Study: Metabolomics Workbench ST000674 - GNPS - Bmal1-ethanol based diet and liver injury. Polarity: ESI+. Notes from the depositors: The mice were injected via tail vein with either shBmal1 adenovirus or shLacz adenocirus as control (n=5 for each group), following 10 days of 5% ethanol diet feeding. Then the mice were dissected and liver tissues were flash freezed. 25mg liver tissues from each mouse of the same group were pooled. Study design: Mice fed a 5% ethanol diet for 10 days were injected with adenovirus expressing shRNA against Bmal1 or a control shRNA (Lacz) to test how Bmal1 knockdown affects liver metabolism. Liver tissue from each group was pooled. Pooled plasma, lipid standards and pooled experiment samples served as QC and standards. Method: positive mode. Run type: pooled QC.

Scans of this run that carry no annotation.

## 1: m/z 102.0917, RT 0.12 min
++++ (70-100%) | 102.089; 60.046
++ (10-30%) | 60.082
+ (0-10%) | 58.065

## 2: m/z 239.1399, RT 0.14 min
++++ (70-100%) | 239.137
++ (10-30%) | 178.991; 163.079; 105.034
+ (0-10%) | 197.085; 155.047; 155.035; 154.085

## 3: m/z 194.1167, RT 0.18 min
++++ (70-100%) | 194.119
+++ (30-70%) | 135.043; 107.050
+ (0-10%) | 77.040; 58.073

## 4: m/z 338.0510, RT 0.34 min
++++ (70-100%) | 179.038; 177.042
+++ (30-70%) | 285.043
++ (10-30%) | 303.214; 230.054; 141.066; 90.058; 88.066; 71.041
+ (0-10%) | 320.099; 105.088

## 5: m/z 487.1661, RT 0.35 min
++++ (70-100%) | 487.169; 273.017
+++ (30-70%) | 470.138; 328.023; 326.019; 290.044; 148.006
++ (10-30%) | 432.028; 381.018; 345.044; 343.047; 325.108; 298.104
+ (0-10%) | 481.249; 434.018; 362.144; 328.070; 325.124; 310.967; 307.101; 275.019; 149.999; 148.000

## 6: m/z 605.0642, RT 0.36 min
++++ (70-100%) | 522.919; 424.934; 276.904
+++ (30-70%) | 544.897; 522.976; 440.911; 425.062; 424.833; 300.946; 260.927; 112.895
++ (10-30%) | 544.999; 544.924; 523.115; 464.949; 462.997; 440.929; 430.955; 382.956; 358.991; 328.995; 306.918; 299.013; 284.976; 284.964; 246.952; 219.028; 135.010

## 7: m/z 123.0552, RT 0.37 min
++++ (70-100%) | 123.052
+++ (30-70%) | 80.048
++ (10-30%) | 78.033
+ (0-10%) | 106.026; 96.041; 53.040

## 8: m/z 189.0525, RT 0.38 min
++++ (70-100%) | 189.052
++ (10-30%) | 114.892; 112.898
+ (0-10%) | 120.968; 106.949

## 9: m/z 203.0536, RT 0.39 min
++++ (70-100%) | 120.967
++ (10-30%) | 203.054
+ (0-10%) | 104.992

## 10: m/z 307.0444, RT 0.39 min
++++ (70-100%) | 307.045
++ (10-30%) | 208.960; 136.944
+ (0-10%) | 247.085; 225.086; 224.984; 224.964; 209.055; 174.997; 166.954; 138.937; 112.902; 112.896

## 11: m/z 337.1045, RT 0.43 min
++++ (70-100%) | 337.106
++ (10-30%) | 238.916; 236.917; 140.936; 138.939
+ (0-10%) | 292.889; 277.034; 255.110; 255.066; 239.080; 194.912; 186.998; 178.872; 176.870; 173.063; 172.906; 156.934; 136.940; 96.931; 94.925

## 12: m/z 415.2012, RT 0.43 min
++++ (70-100%) | 415.202
+++ (30-70%) | 316.921; 136.940
++ (10-30%) | 371.140; 234.917; 218.943
+ (0-10%) | 385.153; 332.893
